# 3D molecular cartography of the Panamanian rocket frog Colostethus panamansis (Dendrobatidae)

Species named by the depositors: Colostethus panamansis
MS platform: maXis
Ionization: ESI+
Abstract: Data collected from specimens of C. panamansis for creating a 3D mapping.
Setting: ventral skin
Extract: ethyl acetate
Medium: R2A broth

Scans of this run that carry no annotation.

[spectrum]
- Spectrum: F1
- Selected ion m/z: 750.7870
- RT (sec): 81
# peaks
530.8477 12
394.8755 29
378.8992 16
326.8901 11
310.9140 14
274.8730 36
271.9503 24
258.8988 100
255.9764 23
242.9250 74
235.0569 14
226.9456 18
207.0155 11
190.9117 38
174.9360 15
151.9474 10
135.9813 12
122.9221 45

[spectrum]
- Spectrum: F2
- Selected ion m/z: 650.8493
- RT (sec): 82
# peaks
622.0359 11
378.9008 11
312.0235 10
294.0457 14
277.9011 14
264.8533 12
258.8969 36
242.9250 100
235.0541 16
226.9474 30
207.0117 11
196.8700 11
180.8950 18
174.9370 65
158.9621 23
151.9563 11
122.9249 22
106.9551 11

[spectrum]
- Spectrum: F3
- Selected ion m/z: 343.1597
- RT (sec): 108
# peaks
343.1573 2
286.1387 12
268.1329 2
211.1006 3
201.0850 3
190.0921 4
189.0856 45
156.0831 4
155.0805 29
128.0878 9
127.0863 100
118.0844 2

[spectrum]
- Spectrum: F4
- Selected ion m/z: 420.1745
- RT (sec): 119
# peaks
402.1636 19
367.1217 20
273.1223 23
270.1022 23
256.0901 28
248.1245 21
238.0813 22
230.1171 21
228.0973 33
211.0704 23
210.0837 35
173.0558 19
170.0456 24
147.0739 87
145.0609 19
131.0515 16
130.0485 100
101.0688 18

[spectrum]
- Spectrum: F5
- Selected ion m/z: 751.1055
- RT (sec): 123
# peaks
624.0276 4
623.0280 26
622.0286 100
540.0050 9
475.9996 4
366.1487 3
356.1074 3
269.0757 2
249.1029 3
248.0769 3
184.9651 2
168.0673 2
158.0403 3
131.0847 5
130.0862 81
128.1049 2
117.0549 3
106.0511 3

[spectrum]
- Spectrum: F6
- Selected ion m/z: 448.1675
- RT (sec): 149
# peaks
329.9579 8
315.1310 8
291.1169 10
276.1166 8
258.0795 9
217.0794 10
199.0769 8
195.0397 13
189.0856 100
184.1084 8
174.0591 16
173.1226 10
173.0894 19
173.0543 24
148.0613 10
141.1017 8
130.0838 9
98.0570 7

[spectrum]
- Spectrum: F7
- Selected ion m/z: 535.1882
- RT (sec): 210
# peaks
389.1380 6
388.1391 8
370.1229 8
352.1125 6
277.1074 10
260.0944 16
259.0920 83
242.0872 10
241.0819 100
232.0959 7
231.0965 46
213.0877 30
195.0753 21
167.0819 25
148.0586 23
130.0487 13
129.0672 10
102.0543 24

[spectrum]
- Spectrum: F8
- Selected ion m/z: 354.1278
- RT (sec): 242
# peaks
324.9015 6
269.1378 5
233.0908 5
229.1190 8
207.1133 9
184.0654 5
179.0146 8
163.9751 14
162.0722 5
137.0796 5
136.0992 10
136.0761 100
133.9675 7
131.9466 7
119.0495 27
118.0731 6
117.0785 5
116.9673 5

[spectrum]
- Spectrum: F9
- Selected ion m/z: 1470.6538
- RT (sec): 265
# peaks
1372.6411 6
1078.7688 6
980.7902 8
980.7540 8
882.7985 13
784.8837 6
784.8170 21
686.8489 39
626.8301 6
588.8705 43
490.8936 76
394.9173 7
393.0412 5
392.9144 100
349.0012 8
294.9381 85
251.0136 13
196.9609 72

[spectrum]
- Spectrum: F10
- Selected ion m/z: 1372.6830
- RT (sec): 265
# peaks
882.7968 11
788.9769 5
784.8066 7
688.8471 7
686.8442 24
588.8734 52
528.8464 5
492.8972 10
491.8766 5
490.8929 89
414.8965 7
392.9098 93
349.9982 10
296.9372 12
294.9377 100
251.0196 13
196.9616 68
153.0408 10

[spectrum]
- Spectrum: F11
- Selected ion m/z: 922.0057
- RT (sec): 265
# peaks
922.0104 100
528.8239 4
481.6665 4
448.8777 4
436.8413 5
432.8593 5
430.8577 40
382.7145 4
368.9034 7
350.9413 5
350.9013 8
332.8834 16
270.9311 6
239.1020 10
234.9112 8
153.0410 5
145.0484 6
142.9364 4

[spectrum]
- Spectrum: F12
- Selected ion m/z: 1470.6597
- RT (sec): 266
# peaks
1176.7372 9
980.7845 8
882.7959 22
784.8229 25
708.8294 4
686.8438 38
588.8651 59
492.9076 4
490.8904 85
446.9729 5
394.9273 9
392.9135 100
349.0036 8
296.9375 8
294.9380 87
251.0224 6
196.9610 76
98.9838 5

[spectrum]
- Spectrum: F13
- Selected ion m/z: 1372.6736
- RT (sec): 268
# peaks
1078.7656 3
1078.7300 3
980.7627 5
882.8028 6
786.8076 4
784.8287 10
686.8466 15
642.9446 2
590.8566 3
588.8718 39
528.8462 4
492.8860 4
490.8945 47
392.9123 100
294.9382 67
251.0127 5
196.9607 70
153.0386 3

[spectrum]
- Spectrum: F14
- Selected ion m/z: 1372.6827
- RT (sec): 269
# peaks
980.7863 4
882.8130 4
784.8167 13
686.8388 25
684.0952 2
590.8548 2
588.8709 34
492.8900 2
490.8891 52
394.9287 2
392.9148 100
380.0823 2
312.8331 2
296.9398 2
295.9438 4
294.9369 77
196.9601 77
98.9873 6

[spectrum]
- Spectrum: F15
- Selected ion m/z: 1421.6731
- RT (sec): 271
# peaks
1078.7499 7
980.7819 6
882.7973 9
784.8275 15
739.7826 4
686.8450 42
641.7828 6
590.8726 4
588.8727 54
490.8922 44
446.9665 7
392.9134 89
294.9362 80
251.0232 6
198.9720 5
196.9612 100
153.0419 5
98.9846 8

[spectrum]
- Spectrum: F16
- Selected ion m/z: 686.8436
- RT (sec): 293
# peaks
659.7928 3
427.1553 3
381.9577 4
365.8607 3
350.9016 3
343.1282 4
332.8828 3
325.0434 3
294.9290 13
270.9267 5
245.0663 3
236.9014 3
196.9602 100
127.0384 3
116.9860 4
109.0819 3
98.9842 27

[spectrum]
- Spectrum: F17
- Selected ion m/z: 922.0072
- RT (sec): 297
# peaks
922.0111 100
721.8234 3
676.2399 3
535.1310 4
462.9492 5
448.8829 4
445.8204 5
430.8660 30
416.8701 6
360.9458 3
354.8813 6
350.8971 15
332.8805 6
240.9235 9
234.9165 4
218.9415 3
153.0723 3
136.9388 8

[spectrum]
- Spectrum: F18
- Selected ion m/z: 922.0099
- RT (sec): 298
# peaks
922.0101 100
850.3106 4
695.9733 3
629.2982 3
534.8398 5
445.8281 10
430.8619 21
420.1709 3
401.1811 4
375.1803 4
368.9030 6
350.8948 18
336.8714 4
332.8834 6
240.9207 6
234.9086 3
193.0712 4
121.9273 3

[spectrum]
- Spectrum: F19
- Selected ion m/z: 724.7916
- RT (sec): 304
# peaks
626.2396 3
434.9354 3
430.8644 25
428.0224 3
427.8055 4
380.1397 4
368.9292 4
364.9639 3
350.8955 100
344.8818 3
332.8870 31
270.9270 21
252.9204 4
234.8828 4
233.0857 4
218.9456 5
140.0681 4
120.9626 3

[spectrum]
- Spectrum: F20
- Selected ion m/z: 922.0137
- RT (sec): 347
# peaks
922.0167 100
727.3032 6
727.0469 7
629.0977 7
614.1818 8
609.1235 7
607.1058 14
586.5426 6
545.9362 8
519.1071 13
497.1418 7
461.1063 8
433.9453 8
433.0168 6
417.0363 6
263.9814 10
199.0913 6
145.0497 6

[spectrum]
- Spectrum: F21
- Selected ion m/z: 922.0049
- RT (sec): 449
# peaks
922.0123 100
790.0028 6
787.0598 5
758.7561 5
693.0334 6
685.0040 7
591.0750 7
579.9988 6
574.8141 6
536.5002 6
533.2256 6
524.0172 7
398.7946 9
384.0077 6
353.1431 8
331.1626 15
166.0855 27
136.0507 9

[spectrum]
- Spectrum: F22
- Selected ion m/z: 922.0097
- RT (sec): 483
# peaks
922.0081 100
708.8152 7
677.9768 7
561.0503 6
557.2179 5
542.1703 6
536.8125 5
429.7598 5
413.9775 5
388.9787 5
372.0772 5
371.8718 6
254.9669 5
215.0169 12
175.0270 6
149.0607 6
138.0542 5
137.0609 5

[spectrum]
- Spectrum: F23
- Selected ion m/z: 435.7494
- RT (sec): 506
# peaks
435.7495 10
414.2345 17
400.2173 43
383.1942 15
382.2111 12
379.7084 22
379.2079 52
375.2229 12
301.1489 30
288.1207 10
283.1381 31
244.1268 18
226.1179 26
211.1439 35
184.1506 14
183.1488 100
148.0594 20
129.1015 69

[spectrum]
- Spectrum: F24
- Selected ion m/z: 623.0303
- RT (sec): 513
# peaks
623.0320 100
558.0172 26
541.0059 8
540.0058 79
477.9889 30
475.9966 20
457.9824 6
455.9874 17
415.9731 12
413.9778 14
393.9698 17
351.9590 7
331.9517 11
289.9405 4
287.9489 4

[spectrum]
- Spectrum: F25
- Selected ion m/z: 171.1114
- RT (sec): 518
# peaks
169.0754 100
168.0620 7
160.0756 3
158.0807 8
156.9938 4
144.0854 7
142.0652 7
134.0594 3
131.0509 4
126.0877 6
118.0615 4
115.0700 4
115.0530 6
113.0347 4
106.0624 4
98.0955 18
95.0606 5

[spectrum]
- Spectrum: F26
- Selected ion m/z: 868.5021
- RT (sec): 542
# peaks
868.5085 100
866.4837 3
866.4161 3
555.2689 1
554.2557 3
537.2299 2
526.2520 1
509.2401 2
492.2040 1
424.1507 2
423.1607 1
406.1580 1
326.1714 1
286.1437 2
270.1074 2
152.0610 2
132.0664 1
120.0879 1

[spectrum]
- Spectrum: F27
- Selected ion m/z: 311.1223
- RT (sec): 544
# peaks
215.0587 3
203.1011 3
197.1317 7
175.1089 10
166.0491 11
162.0587 5
157.0929 4
141.0715 5
140.0684 37
138.0253 7
137.0229 100
136.0741 5
125.0709 4
121.0638 5
112.0740 5
109.0253 3
101.0598 6
100.0767 7

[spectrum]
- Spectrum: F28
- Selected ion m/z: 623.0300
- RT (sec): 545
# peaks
623.0327 100
559.0186 5
558.0172 31
541.0083 11
540.0068 89
477.9892 37
475.9930 20
457.9858 7
455.9882 17
415.9714 12
413.9776 11
393.9697 22
373.9643 4
351.9630 9
331.9534 13
290.9255 4
289.9419 6
269.9373 5

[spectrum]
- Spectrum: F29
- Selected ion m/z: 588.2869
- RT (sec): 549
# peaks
558.0134 18
347.1654 31
346.1636 100
328.1478 35
316.1546 14
249.1057 19
233.1270 32
232.0989 13
231.1006 55
227.1015 91
225.1256 17
221.0872 14
213.0898 27
199.1084 93
197.1292 27
183.1099 29
173.0905 28
136.0756 15

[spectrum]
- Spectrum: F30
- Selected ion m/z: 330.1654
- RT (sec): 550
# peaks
312.1507 12
284.2141 8
255.1179 8
227.8499 11
223.0817 8
205.0941 8
200.9108 8
197.1267 100
183.1168 25
171.8240 8
169.1024 9
161.1182 8
149.0602 15
146.0565 9
141.0681 16
138.0887 13
107.0476 8
106.0462 12
